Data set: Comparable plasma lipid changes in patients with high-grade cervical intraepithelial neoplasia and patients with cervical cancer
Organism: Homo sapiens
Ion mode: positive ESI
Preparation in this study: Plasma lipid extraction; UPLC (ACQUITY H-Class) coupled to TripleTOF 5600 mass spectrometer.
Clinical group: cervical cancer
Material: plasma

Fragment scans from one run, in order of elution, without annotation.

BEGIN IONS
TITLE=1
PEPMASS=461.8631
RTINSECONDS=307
341.0126 15
429.0790 22
429.0936 15
445.1062 26
445.1121 37
445.1181 100
445.1330 30
453.3442 15
453.3563 15
461.8583 33
461.8643 45
END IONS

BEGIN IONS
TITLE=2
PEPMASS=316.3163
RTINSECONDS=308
71.0840 5
256.9543 10
256.9678 15
263.2295 10
274.9728 10
299.2795 30
299.2869 40
299.2917 45
299.2991 40
316.3121 100
316.3197 60
END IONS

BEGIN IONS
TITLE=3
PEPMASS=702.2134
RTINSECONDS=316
355.0710 10
371.0941 16
371.1159 16
445.0993 10
702.2073 53
702.2148 100
END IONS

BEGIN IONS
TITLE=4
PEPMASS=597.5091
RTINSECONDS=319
86.1037 3
266.1693 6
580.4798 12
580.4968 12
597.5007 49
597.5111 100
END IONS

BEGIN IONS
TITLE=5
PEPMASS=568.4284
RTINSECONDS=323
133.0914 33
515.4268 33
551.4478 33
568.4213 100
568.4281 100
END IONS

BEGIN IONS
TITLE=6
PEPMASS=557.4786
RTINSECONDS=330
102.1279 50
513.9911 100
548.8998 100
END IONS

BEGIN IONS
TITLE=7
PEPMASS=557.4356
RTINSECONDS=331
89.0698 5
437.4254 10
557.4329 95
557.4429 100
END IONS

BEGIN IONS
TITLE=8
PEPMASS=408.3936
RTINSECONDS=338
59.0611 17
59.0697 17
113.1307 11
149.0229 17
149.0281 17
167.0345 17
279.1587 17
391.2687 22
391.2799 61
391.2910 45
408.3968 100
END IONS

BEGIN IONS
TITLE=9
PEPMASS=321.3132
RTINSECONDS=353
160.0727 9
303.2961 9
321.3141 100
END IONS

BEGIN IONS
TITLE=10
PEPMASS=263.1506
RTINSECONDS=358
104.9877 24
104.9921 100
113.0589 24
132.1332 37
END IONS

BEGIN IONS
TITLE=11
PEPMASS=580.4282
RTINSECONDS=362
59.0601 5
118.1353 5
301.1527 10
545.4860 10
571.8903 10
580.4196 100
580.4264 84
END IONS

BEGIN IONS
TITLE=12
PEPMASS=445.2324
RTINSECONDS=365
59.0611 11
341.0127 7
429.0761 11
445.2344 100
END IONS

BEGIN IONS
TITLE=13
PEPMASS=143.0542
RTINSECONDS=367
59.0613 33
82.9978 33
84.0800 51
84.0877 51
101.0073 67
101.0101 51
101.1053 100
101.1081 84
143.0526 33
END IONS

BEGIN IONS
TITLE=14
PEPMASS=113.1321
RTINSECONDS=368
56.0727 50
58.0686 50
69.0322 50
71.0280 50
84.0812 50
84.9723 100
84.9957 50
85.0270 50
96.0513 50
END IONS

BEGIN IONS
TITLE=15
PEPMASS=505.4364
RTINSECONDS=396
59.0634 16
165.0830 16
429.3572 21
447.3627 26
447.3716 47
447.3776 100
447.3925 31
496.8797 16
505.4290 69
505.4354 100
505.4418 90
END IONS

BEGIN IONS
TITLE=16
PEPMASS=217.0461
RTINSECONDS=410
89.0645 22
98.9771 34
111.1248 22
158.0046 34
158.0082 100
158.0117 100
158.0153 66
158.0188 89
217.0461 55
END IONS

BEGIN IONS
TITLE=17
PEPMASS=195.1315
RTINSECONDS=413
89.0574 39
89.0601 100
116.9737 39
133.0862 39
153.0704 39
153.0984 80
END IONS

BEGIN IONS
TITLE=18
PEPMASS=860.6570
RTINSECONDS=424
87.0609 5
785.9396 5
798.5740 5
798.8615 5
799.0452 5
800.7555 5
800.8315 5
860.6481 70
860.6605 100
860.6688 55
END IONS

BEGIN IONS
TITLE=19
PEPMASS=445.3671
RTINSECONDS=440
59.0666 12
289.2915 16
428.4005 12
429.0792 12
445.3657 80
445.3717 100
END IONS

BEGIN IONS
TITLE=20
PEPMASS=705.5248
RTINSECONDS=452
184.0708 3
617.9841 3
625.5269 3
643.8112 3
644.7114 3
647.8183 3
652.2924 3
653.6968 3
705.5151 100
705.5226 69
705.5338 72
END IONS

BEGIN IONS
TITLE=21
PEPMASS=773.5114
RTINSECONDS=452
773.4529 5
773.4608 11
773.4804 45
773.4962 100
773.5040 80
773.5197 55
773.5276 40
773.5354 43
773.5472 17
773.5551 25
773.5669 22
773.5826 22
773.5983 28
773.6180 22
773.6298 22
END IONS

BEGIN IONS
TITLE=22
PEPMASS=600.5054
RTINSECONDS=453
96.0873 4
153.0882 4
172.1182 4
239.2293 4
309.2382 9
314.2900 4
327.2505 4
387.1213 4
494.9635 4
512.8829 4
538.9938 4
556.8491 9
600.5023 100
600.5093 99
END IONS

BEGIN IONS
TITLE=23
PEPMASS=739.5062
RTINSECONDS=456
88.1256 3
503.2777 7
637.3104 3
648.1025 3
655.4429 3
680.4551 3
723.5375 7
739.4991 100
739.5107 69
END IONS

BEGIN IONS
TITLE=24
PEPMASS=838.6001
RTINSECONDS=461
777.7219 7
778.4983 7
780.5259 45
780.5338 45
780.5456 100
780.5535 45
780.5614 48
780.5772 21
780.5891 17
838.5902 69
838.5984 79
838.6107 79
END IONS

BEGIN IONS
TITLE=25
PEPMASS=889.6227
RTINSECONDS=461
827.5470 17
830.5615 22
831.5146 17
831.5391 39
831.5594 100
831.5676 67
831.5798 44
831.5880 55
889.6159 90
889.6285 96
END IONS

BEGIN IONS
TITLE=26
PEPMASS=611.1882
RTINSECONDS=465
59.0668 5
128.9498 5
355.0636 5
356.0654 9
611.1920 100
END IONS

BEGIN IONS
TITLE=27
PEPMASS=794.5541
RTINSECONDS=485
162.9568 5
734.2714 5
735.2021 5
772.3296 10
783.5093 10
794.5424 69
794.5504 84
794.5583 100
END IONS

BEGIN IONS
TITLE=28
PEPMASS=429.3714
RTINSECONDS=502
59.0626 15
165.0872 8
165.0944 12
429.3730 100
END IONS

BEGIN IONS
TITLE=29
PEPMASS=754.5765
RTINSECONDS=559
184.0708 12
754.5692 100
754.5808 95
END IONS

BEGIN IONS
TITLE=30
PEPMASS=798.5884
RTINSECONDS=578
186.0775 3
599.4811 6
740.5251 13
798.5817 96
798.5897 100
798.5977 57
END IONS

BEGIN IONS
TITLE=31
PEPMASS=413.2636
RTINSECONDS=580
59.0581 3
59.0624 3
189.0165 3
239.1811 3
242.9806 3
255.0596 3
279.9193 3
293.1635 6
301.1103 3
301.1544 3
321.1877 3
329.0751 3
413.2620 86
413.2677 100
END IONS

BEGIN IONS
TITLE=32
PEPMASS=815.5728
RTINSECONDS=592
756.6227 12
757.6141 20
757.6335 20
808.5758 16
808.5919 28
815.5613 88
815.5775 100
END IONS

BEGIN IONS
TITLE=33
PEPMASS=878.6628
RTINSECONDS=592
819.5932 13
820.5723 26
820.5926 53
820.6047 59
820.6169 59
820.6250 39
878.6567 100
878.6651 66
878.6735 79
END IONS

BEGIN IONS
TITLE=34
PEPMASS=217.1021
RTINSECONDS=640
57.0730 5
98.9717 10
157.0365 10
158.0047 16
158.0118 53
158.0153 53
158.0189 26
217.1023 100
END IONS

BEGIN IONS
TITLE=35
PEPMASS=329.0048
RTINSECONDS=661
98.9873 14
174.9889 31
174.9926 17
174.9963 17
176.9850 14
176.9925 17
250.9880 10
251.0037 14
252.9909 24
252.9976 17
329.0016 100
329.0067 66
END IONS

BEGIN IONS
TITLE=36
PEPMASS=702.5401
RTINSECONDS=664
429.3192 3
540.9077 3
561.5030 6
561.5130 15
561.5197 21
561.5298 12
562.5380 3
642.2776 3
672.9313 3
680.2632 3
685.4061 3
702.5308 65
702.5383 68
702.5458 100
END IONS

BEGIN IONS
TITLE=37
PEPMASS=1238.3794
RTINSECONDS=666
821.5924 5
832.5633 5
833.5787 5
834.5825 5
1238.3655 73
1238.3854 100
END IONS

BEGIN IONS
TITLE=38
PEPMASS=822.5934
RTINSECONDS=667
810.5745 12
811.5684 12
811.6006 21
812.6072 15
812.6354 15
822.5858 58
822.5980 100
END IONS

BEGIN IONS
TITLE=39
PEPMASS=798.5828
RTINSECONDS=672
184.0690 6
786.5901 6
787.5970 6
787.6207 9
798.5788 100
798.5868 65
END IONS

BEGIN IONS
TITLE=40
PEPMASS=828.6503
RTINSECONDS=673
720.0106 9
770.3397 9
770.5632 9
770.5750 39
770.5828 56
770.5946 100
770.6063 60
770.6181 44
770.6338 21
770.6495 13
809.5789 17
809.6594 17
828.6487 61
828.6609 87
END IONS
